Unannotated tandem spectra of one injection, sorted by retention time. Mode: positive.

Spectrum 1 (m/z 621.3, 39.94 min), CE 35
487.3: I = 27
533.3: I = 51
561.2: I = 999
562.2: I = 73
589.2: I = 101
593.3: I = 312
594.4: I = 21

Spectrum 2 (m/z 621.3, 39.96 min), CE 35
529.1: I = 22
533.3: I = 42
561.2: I = 999
562.2: I = 73
589.2: I = 105
593.3: I = 291
594.4: I = 23

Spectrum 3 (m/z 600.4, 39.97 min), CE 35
203.2: I = 114
221.1: I = 999
222.2: I = 450
247.3: I = 118
248.2: I = 101
391.3: I = 238
392.3: I = 356
420.4: I = 121
427.3: I = 120
428.4: I = 256
507.4: I = 171
508.4: I = 467
564.5: I = 129
582.3: I = 470

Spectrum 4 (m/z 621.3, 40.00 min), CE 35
533.3: I = 47
561.3: I = 999
562.2: I = 47
589.2: I = 99
593.2: I = 268

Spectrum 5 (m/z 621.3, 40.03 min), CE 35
529.2: I = 27
533.2: I = 45
561.2: I = 999
562.3: I = 75
589.2: I = 105
593.2: I = 276
594.3: I = 24

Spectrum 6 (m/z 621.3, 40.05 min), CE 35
487.1: I = 22
529.2: I = 23
533.3: I = 50
561.3: I = 999
562.4: I = 62
589.3: I = 85
593.2: I = 309
594.3: I = 24

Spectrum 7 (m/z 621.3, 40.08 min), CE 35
487.3: I = 22
529.1: I = 23
533.3: I = 48
561.2: I = 999
562.2: I = 63
589.2: I = 89
593.3: I = 270
594.3: I = 26

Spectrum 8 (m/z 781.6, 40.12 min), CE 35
315.2: I = 67
456.2: I = 90
500.5: I = 137
501.8: I = 146
503.3: I = 110
518.5: I = 117
548.3: I = 128
577.4: I = 55
597.2: I = 148
598.3: I = 231
708.1: I = 92
721.3: I = 163
722.3: I = 999
735.2: I = 107

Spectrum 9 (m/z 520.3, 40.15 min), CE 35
184.1: I = 999
502.4: I = 540

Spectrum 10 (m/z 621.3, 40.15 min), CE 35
487.3: I = 20
529.2: I = 25
533.2: I = 42
561.2: I = 999
562.3: I = 76
589.2: I = 95
593.2: I = 297
594.2: I = 31

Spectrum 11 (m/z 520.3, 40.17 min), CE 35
184.1: I = 999
502.3: I = 610

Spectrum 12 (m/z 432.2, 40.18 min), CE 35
280.0: I = 21
295.1: I = 26
414.4: I = 127
415.1: I = 999

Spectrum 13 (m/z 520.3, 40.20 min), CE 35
184.1: I = 999
502.3: I = 556

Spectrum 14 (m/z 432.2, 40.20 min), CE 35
295.2: I = 23
414.4: I = 171
415.2: I = 999

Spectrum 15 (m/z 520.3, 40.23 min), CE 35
184.1: I = 999
502.3: I = 558

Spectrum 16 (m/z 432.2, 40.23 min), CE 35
281.2: I = 20
397.2: I = 37
414.6: I = 162
415.2: I = 999

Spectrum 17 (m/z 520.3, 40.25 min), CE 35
184.1: I = 999
502.3: I = 530

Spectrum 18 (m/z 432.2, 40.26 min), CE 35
414.5: I = 230
415.2: I = 999

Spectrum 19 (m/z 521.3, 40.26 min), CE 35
184.2: I = 999
185.2: I = 201
345.1: I = 85
503.2: I = 726

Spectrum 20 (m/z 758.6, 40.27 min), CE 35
341.0: I = 180
469.0: I = 54
478.3: I = 387
496.5: I = 505
502.3: I = 999
573.2: I = 200
601.5: I = 205

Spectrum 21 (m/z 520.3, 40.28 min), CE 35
184.1: I = 999
502.4: I = 535

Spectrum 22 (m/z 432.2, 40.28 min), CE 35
295.1: I = 24
414.5: I = 158
415.2: I = 999

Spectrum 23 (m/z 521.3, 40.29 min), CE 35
184.1: I = 999
185.1: I = 213
345.1: I = 45
502.4: I = 238
503.3: I = 535

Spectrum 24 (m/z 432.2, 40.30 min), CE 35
397.1: I = 22
414.5: I = 130
415.2: I = 999

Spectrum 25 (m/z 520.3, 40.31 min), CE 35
184.1: I = 999
502.3: I = 589

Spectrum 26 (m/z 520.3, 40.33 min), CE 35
184.1: I = 999
502.4: I = 549

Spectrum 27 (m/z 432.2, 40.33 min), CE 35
414.5: I = 185
415.2: I = 999

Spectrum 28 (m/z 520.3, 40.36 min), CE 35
184.2: I = 999
502.4: I = 645

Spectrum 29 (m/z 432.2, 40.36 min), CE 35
342.7: I = 23
391.0: I = 20
402.7: I = 42
414.5: I = 397
415.3: I = 999
417.3: I = 29
423.3: I = 73

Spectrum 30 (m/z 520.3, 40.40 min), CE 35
184.2: I = 999
502.3: I = 601

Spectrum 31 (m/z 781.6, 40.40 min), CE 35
315.0: I = 126
453.5: I = 220
492.4: I = 142
501.0: I = 325
503.2: I = 259
519.4: I = 251
597.4: I = 441
598.4: I = 459
640.6: I = 182
698.2: I = 124
700.0: I = 127
721.4: I = 980
722.3: I = 999
727.5: I = 124

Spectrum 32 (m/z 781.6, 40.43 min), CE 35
478.6: I = 187
500.4: I = 235
502.5: I = 323
503.4: I = 239
518.3: I = 251
520.2: I = 77
521.0: I = 104
561.5: I = 63
576.1: I = 71
597.4: I = 226
598.4: I = 276
619.0: I = 65
721.3: I = 999
722.3: I = 563

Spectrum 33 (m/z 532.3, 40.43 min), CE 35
261.4: I = 94
294.3: I = 46
335.3: I = 125
353.2: I = 737
375.4: I = 47
416.4: I = 48
447.3: I = 157
473.1: I = 89
489.6: I = 55
497.2: I = 999
497.9: I = 48
505.1: I = 203
514.0: I = 62
515.1: I = 59

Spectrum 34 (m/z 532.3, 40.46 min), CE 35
243.2: I = 88
261.3: I = 163
335.2: I = 210
353.2: I = 902
415.1: I = 30
419.2: I = 39
447.3: I = 40
469.7: I = 25
479.3: I = 57
497.2: I = 999
505.5: I = 59
513.8: I = 42
514.4: I = 72
515.1: I = 78

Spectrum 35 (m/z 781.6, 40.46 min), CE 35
315.4: I = 70
459.0: I = 85
477.1: I = 93
500.2: I = 216
501.2: I = 232
502.3: I = 394
503.4: I = 241
518.1: I = 81
597.7: I = 245
598.6: I = 120
609.1: I = 71
680.0: I = 173
721.4: I = 999
722.3: I = 918

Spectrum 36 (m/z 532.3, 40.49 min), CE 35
243.4: I = 86
261.2: I = 169
295.6: I = 56
335.3: I = 196
353.2: I = 594
419.4: I = 56
447.2: I = 112
473.2: I = 45
476.3: I = 46
479.2: I = 54
497.2: I = 999
504.7: I = 54
505.4: I = 155
514.4: I = 181

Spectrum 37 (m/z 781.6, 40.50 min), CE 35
500.2: I = 674
501.3: I = 334
502.3: I = 500
518.4: I = 276
519.5: I = 117
520.4: I = 227
552.7: I = 129
597.6: I = 123
598.5: I = 400
619.7: I = 114
670.1: I = 140
721.3: I = 790
722.3: I = 999
764.3: I = 109

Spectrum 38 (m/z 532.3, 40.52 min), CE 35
243.4: I = 80
261.4: I = 54
335.3: I = 162
353.1: I = 999
417.6: I = 69
441.9: I = 38
446.3: I = 40
447.3: I = 134
458.7: I = 33
460.3: I = 120
497.2: I = 980
505.1: I = 182
514.1: I = 144
514.9: I = 108

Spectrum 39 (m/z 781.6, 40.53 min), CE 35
500.4: I = 323
502.4: I = 223
503.3: I = 125
518.3: I = 201
519.5: I = 158
551.2: I = 67
553.4: I = 146
576.2: I = 79
594.9: I = 74
597.3: I = 340
598.2: I = 269
721.3: I = 945
722.3: I = 999
762.8: I = 185

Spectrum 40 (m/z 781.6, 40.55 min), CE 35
371.2: I = 90
441.1: I = 112
500.3: I = 650
502.5: I = 423
503.3: I = 231
518.3: I = 268
519.9: I = 204
597.4: I = 502
598.4: I = 343
707.8: I = 86
714.2: I = 184
721.3: I = 979
722.4: I = 999
763.2: I = 242

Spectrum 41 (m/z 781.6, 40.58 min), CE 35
478.2: I = 130
500.3: I = 325
501.3: I = 180
502.3: I = 328
503.3: I = 414
519.0: I = 135
519.7: I = 139
520.3: I = 173
521.3: I = 148
597.5: I = 209
598.6: I = 215
721.3: I = 603
722.3: I = 999
763.3: I = 139

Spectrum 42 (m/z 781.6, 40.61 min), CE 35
500.3: I = 292
501.3: I = 81
502.3: I = 641
503.1: I = 204
518.2: I = 207
520.4: I = 150
597.4: I = 513
598.6: I = 296
640.5: I = 73
652.5: I = 271
682.5: I = 74
683.6: I = 112
721.3: I = 999
722.5: I = 347

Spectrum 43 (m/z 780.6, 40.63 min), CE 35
478.3: I = 163
479.4: I = 78
486.5: I = 143
500.5: I = 457
502.3: I = 999
506.6: I = 101
518.4: I = 251
520.3: I = 273
597.1: I = 254
639.3: I = 92
668.1: I = 124
721.3: I = 858
730.9: I = 80
735.4: I = 88

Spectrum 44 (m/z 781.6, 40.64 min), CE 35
271.0: I = 97
365.4: I = 147
502.4: I = 369
518.4: I = 107
597.5: I = 178
598.4: I = 297
635.3: I = 97
640.8: I = 84
644.7: I = 109
671.6: I = 86
721.3: I = 999
722.4: I = 334
737.1: I = 173
763.6: I = 135

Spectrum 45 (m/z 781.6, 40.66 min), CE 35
444.2: I = 104
455.2: I = 59
457.4: I = 54
500.3: I = 232
501.7: I = 146
502.4: I = 314
503.1: I = 52
518.5: I = 123
597.6: I = 303
598.6: I = 141
693.1: I = 52
721.3: I = 999
722.3: I = 621
763.3: I = 57

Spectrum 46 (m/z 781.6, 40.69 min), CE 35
500.4: I = 170
501.5: I = 195
502.4: I = 377
503.4: I = 194
518.4: I = 257
520.3: I = 104
553.4: I = 155
597.5: I = 218
598.4: I = 99
721.3: I = 999
722.4: I = 378
728.2: I = 85
744.1: I = 219
763.4: I = 137

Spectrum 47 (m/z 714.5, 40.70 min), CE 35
573.4: I = 999

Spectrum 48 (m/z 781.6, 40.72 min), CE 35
500.3: I = 423
502.5: I = 577
503.3: I = 210
509.2: I = 97
518.1: I = 190
520.3: I = 168
521.2: I = 73
597.3: I = 309
598.4: I = 116
647.5: I = 90
653.1: I = 74
721.4: I = 999
722.3: I = 488
762.9: I = 69

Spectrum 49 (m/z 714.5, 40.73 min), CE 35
573.3: I = 999

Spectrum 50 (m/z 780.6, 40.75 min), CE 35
352.6: I = 41
484.2: I = 70
498.6: I = 65
500.3: I = 226
500.9: I = 70
502.2: I = 156
518.2: I = 159
520.5: I = 330
597.2: I = 155
618.9: I = 156
651.5: I = 118
709.8: I = 70
721.3: I = 999
762.0: I = 40

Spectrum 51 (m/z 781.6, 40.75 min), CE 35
500.4: I = 325
501.3: I = 243
502.4: I = 364
503.3: I = 173
518.3: I = 80
520.4: I = 223
523.9: I = 96
549.3: I = 68
597.4: I = 283
598.6: I = 132
721.4: I = 999
722.4: I = 439
735.3: I = 74
763.7: I = 68

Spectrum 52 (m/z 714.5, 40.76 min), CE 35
573.4: I = 999

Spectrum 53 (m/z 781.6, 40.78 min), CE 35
224.2: I = 122
371.2: I = 160
451.4: I = 181
501.7: I = 223
502.3: I = 410
518.1: I = 316
519.2: I = 289
597.6: I = 593
618.7: I = 247
669.6: I = 152
721.3: I = 915
722.4: I = 999
762.7: I = 401
763.5: I = 138

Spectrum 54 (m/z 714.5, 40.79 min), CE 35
573.4: I = 999

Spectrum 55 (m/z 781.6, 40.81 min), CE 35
442.3: I = 74
455.5: I = 114
500.3: I = 321
502.3: I = 686
503.3: I = 162
518.1: I = 279
519.4: I = 250
520.4: I = 226
521.3: I = 254
597.3: I = 477
598.5: I = 163
721.4: I = 999
722.4: I = 434
724.6: I = 81

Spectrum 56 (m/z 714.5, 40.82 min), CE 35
573.4: I = 999

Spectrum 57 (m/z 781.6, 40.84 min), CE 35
478.2: I = 145
500.5: I = 385
501.2: I = 133
502.4: I = 999
503.3: I = 445
518.2: I = 135
520.1: I = 193
598.4: I = 421
621.8: I = 138
651.0: I = 192
721.5: I = 403
722.4: I = 607
736.2: I = 186
763.3: I = 231

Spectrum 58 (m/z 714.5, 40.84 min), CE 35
573.3: I = 999

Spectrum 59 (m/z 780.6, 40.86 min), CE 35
455.5: I = 262
478.1: I = 130
500.4: I = 513
501.3: I = 188
502.3: I = 747
518.0: I = 148
518.6: I = 121
519.5: I = 125
520.5: I = 291
553.7: I = 135
597.1: I = 347
597.8: I = 193
639.6: I = 190
721.4: I = 999

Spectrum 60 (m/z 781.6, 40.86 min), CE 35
391.2: I = 75
479.3: I = 68
487.1: I = 102
500.4: I = 302
501.3: I = 321
502.3: I = 559
520.3: I = 84
521.4: I = 77
597.3: I = 120
598.3: I = 240
698.4: I = 184
721.3: I = 999
722.4: I = 708
761.7: I = 75

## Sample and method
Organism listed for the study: Spinacia oleracea
Acquired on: LTQ-FT (Thermo Fisher Scientific)
Sample: cultivar: Kurohaminstarland; tissue: leaf; organism: Spinacia oleracea
Title: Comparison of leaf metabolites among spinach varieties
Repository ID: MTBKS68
